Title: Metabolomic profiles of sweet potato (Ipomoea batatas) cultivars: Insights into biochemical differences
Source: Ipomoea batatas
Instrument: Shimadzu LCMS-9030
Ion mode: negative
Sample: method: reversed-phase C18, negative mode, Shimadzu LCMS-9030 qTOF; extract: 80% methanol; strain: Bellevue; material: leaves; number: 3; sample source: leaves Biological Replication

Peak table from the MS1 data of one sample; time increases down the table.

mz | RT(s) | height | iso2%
857.342 | 378 | 2.5e3 | -
721.772 | 378 | 1.4e3 | -
721.676 | 378 | 1.3e3 | -
793.451 | 379 | 1.4e3 | -
545.299 | 379 | 9.6e2 | -
787.350 | 379 | 1.6e3 | -
675.531 | 379 | 3.7e3 | -
713.496 | 379 | 2.4e3 | -
675.242 | 379 | 1.4e3 | -
712.482 | 379 | 1.3e3 | -
808.487 | 379 | 2.2e3 | -
721.873 | 379 | 1.7e3 | -
715.298 | 379 | 1.1e3 | -
723.573 | 380 | 3.5e3 | -
791.303 | 380 | 2.0e3 | -
724.105 | 380 | 1.8e3 | -
724.991 | 380 | 1.2e3 | -
675.902 | 380 | 9.1e2 | -
807.515 | 380 | 1.1e3 | -
779.326 | 380 | 3.1e3 | -
397.045 | 380 | 1.9e3 | -
398.139 | 380 | 1.8e3 | -
724.455 | 380 | 1.0e3 | -
676.616 | 380 | 9.2e2 | -
721.646 | 381 | 3.3e3 | -
757.343 | 381 | 3.1e3 | -
676.498 | 381 | 2.8e3 | -
722.935 | 381 | 2.2e3 | -
724.037 | 381 | 1.5e3 | -
712.465 | 381 | 1.4e3 | -
776.290 | 381 | 3.0e3 | -
722.717 | 381 | 2.5e3 | -
724.296 | 381 | 2.5e3 | -
675.629 | 381 | 1.3e3 | -
724.131 | 381 | 1.2e3 | -
740.364 | 381 | 9.8e2 | -
722.272 | 381 | 3.2e3 | -
722.842 | 381 | 2.4e3 | -
713.481 | 381 | 2.0e3 | -
724.487 | 381 | 1.9e3 | -
789.510 | 381 | 1.7e3 | -
724.003 | 381 | 1.1e3 | -
724.804 | 381 | 1.0e3 | -
806.323 | 381 | 2.7e3 | -
721.996 | 382 | 3.8e3 | -
443.141 | 382 | 3.3e3 | -
721.899 | 382 | 3.1e3 | -
721.800 | 382 | 2.9e3 | -
723.698 | 382 | 2.5e3 | -
724.522 | 382 | 1.9e3 | -
724.907 | 382 | 1.2e3 | -
722.748 | 382 | 3.2e3 | -
721.834 | 382 | 2.7e3 | -
722.780 | 382 | 2.6e3 | -
808.447 | 382 | 2.4e3 | -
724.987 | 382 | 1.3e3 | -
808.493 | 382 | 1.2e3 | -
792.364 | 382 | 9.7e2 | -
676.060 | 382 | 9.1e2 | -
711.499 | 382 | 3.8e3 | -
722.967 | 382 | 3.2e3 | -
723.907 | 382 | 1.5e3 | -
445.260 | 382 | 1.0e3 | -
676.308 | 382 | 1.0e3 | -
723.003 | 382 | 3.8e3 | -
724.072 | 382 | 1.3e3 | -
789.497 | 382 | 1.2e3 | -
711.463 | 382 | 1.1e3 | -
724.832 | 383 | 1.3e3 | -
807.605 | 383 | 9.8e2 | -
723.795 | 383 | 3.1e3 | -
723.612 | 383 | 2.3e3 | -
723.872 | 383 | 1.7e3 | -
721.292 | 383 | 1.6e3 | -
723.034 | 383 | 3.1e3 | -
675.547 | 383 | 1.7e3 | -
777.288 | 383 | 3.4e3 | -
675.242 | 383 | 1.7e3 | -
724.771 | 383 | 1.1e3 | -
676.087 | 384 | 1.5e3 | -
725.072 | 384 | 9.6e2 | -
766.396 | 384 | 9.4e2 | -
724.546 | 384 | 1.2e3 | -
721.869 | 384 | 2.1e3 | -
723.528 | 384 | 3.5e3 | -
723.135 | 384 | 3.5e3 | -
807.475 | 384 | 3.1e3 | -
677.161 | 384 | 1.1e3 | -
723.745 | 385 | 2.2e3 | -
805.170 | 385 | 2.2e3 | -
721.743 | 385 | 1.4e3 | -
789.516 | 385 | 9.8e2 | -
563.255 | 385 | 2.4e3 | -
723.543 | 385 | 1.5e3 | -
778.290 | 385 | 1.4e3 | -
701.285 | 385 | 2.9e3 | -
675.531 | 385 | 1.9e3 | -
529.293 | 385 | 1.8e3 | -
721.677 | 385 | 1.4e3 | -
724.204 | 385 | 2.6e3 | -
676.510 | 385 | 2.5e3 | -
725.164 | 385 | 9.5e2 | -
807.455 | 386 | 1.2e3 | -
806.171 | 386 | 1.2e3 | -
713.491 | 386 | 1.0e3 | -
676.229 | 386 | 9.5e2 | -
723.513 | 386 | 2.5e3 | -
808.467 | 386 | 1.2e3 | -
676.267 | 386 | 1.0e3 | -
779.283 | 386 | 1.5e3 | -
807.490 | 386 | 1.5e3 | -
591.258 | 386 | 1.2e3 | -
833.163 | 386 | 9.4e2 | -
721.855 | 386 | 2.0e3 | -
721.791 | 386 | 1.1e3 | -
391.261 | 386 | 9.6e2 | -
405.276 | 387 | 1.5e3 | -
823.187 | 387 | 1.1e3 | -
627.213 | 387 | 1.1e3 | -
722.735 | 387 | 9.7e2 | -
301.167 | 387 | 1.7e3 | -
675.498 | 387 | 1.6e3 | -
551.255 | 387 | 1.4e3 | -
817.190 | 387 | 1.1e3 | -
721.653 | 387 | 1.1e3 | -
559.459 | 387 | 2.5e3 | -
698.371 | 387 | 2.1e3 | -
337.143 | 387 | 1.9e3 | 42
722.294 | 387 | 1.2e3 | -
722.011 | 388 | 1.4e3 | -
722.707 | 388 | 1.2e3 | -
723.544 | 388 | 1.2e3 | -
651.360 | 388 | 1.1e3 | -
559.563 | 388 | 1.7e3 | -
559.969 | 388 | 9.9e2 | -
560.422 | 389 | 2.3e3 | -
596.281 | 389 | 1.3e3 | -
556.845 | 389 | 1.2e3 | -
560.976 | 389 | 3.7e3 | -
559.744 | 389 | 2.2e3 | -
551.405 | 389 | 1.5e3 | -
722.641 | 389 | 1.2e3 | -
562.581 | 389 | 9.2e2 | -
560.754 | 389 | 2.6e3 | -
561.582 | 389 | 1.3e3 | -
562.952 | 389 | 1.1e3 | -
611.238 | 389 | 9.8e2 | -
560.139 | 389 | 2.4e3 | -
277.154 | 389 | 2.1e3 | -
721.495 | 389 | 1.7e3 | -
562.008 | 389 | 1.6e3 | -
561.628 | 389 | 1.2e3 | -
560.166 | 390 | 3.6e3 | 20
560.529 | 390 | 3.0e3 | -
560.587 | 390 | 2.8e3 | -
721.548 | 390 | 1.7e3 | -
551.436 | 390 | 1.4e3 | -
560.399 | 390 | 1.1e3 | -
604.343 | 390 | 1.0e3 | -
560.279 | 390 | 3.2e3 | -
559.693 | 390 | 3.0e3 | -
513.449 | 390 | 1.1e3 | -
560.225 | 390 | 2.6e3 | -
562.037 | 390 | 1.6e3 | -
407.264 | 390 | 1.0e3 | -
561.846 | 390 | 1.8e3 | -
596.292 | 390 | 1.2e3 | -
559.877 | 391 | 3.6e3 | -
560.502 | 391 | 3.2e3 | -
560.247 | 391 | 3.2e3 | -
559.782 | 391 | 3.1e3 | -
560.870 | 391 | 3.1e3 | -
549.438 | 391 | 2.7e3 | -
722.528 | 391 | 2.6e3 | -
550.422 | 391 | 2.0e3 | -
561.977 | 391 | 1.9e3 | -
117.928 | 391 | 1.1e3 | -
562.912 | 391 | 1.1e3 | -
557.001 | 391 | 9.1e2 | -
559.725 | 391 | 2.3e3 | -
560.669 | 391 | 1.7e3 | -
562.581 | 391 | 9.2e2 | -
779.466 | 391 | 2.2e3 | -
561.924 | 391 | 1.7e3 | -
513.431 | 391 | 1.4e3 | -
722.492 | 391 | 1.3e3 | -
562.984 | 391 | 1.3e3 | -
562.095 | 391 | 1.1e3 | -
132.923 | 391 | 9.9e2 | -
560.723 | 391 | 2.6e3 | -
550.396 | 391 | 1.3e3 | -
560.893 | 391 | 3.1e3 | -
561.141 | 391 | 2.1e3 | -
561.873 | 391 | 1.4e3 | -
564.328 | 391 | 1.4e3 | -
550.446 | 392 | 1.1e3 | -
780.470 | 392 | 1.0e3 | -
723.544 | 392 | 2.3e3 | -
561.224 | 392 | 1.4e3 | -
559.744 | 392 | 1.5e3 | -
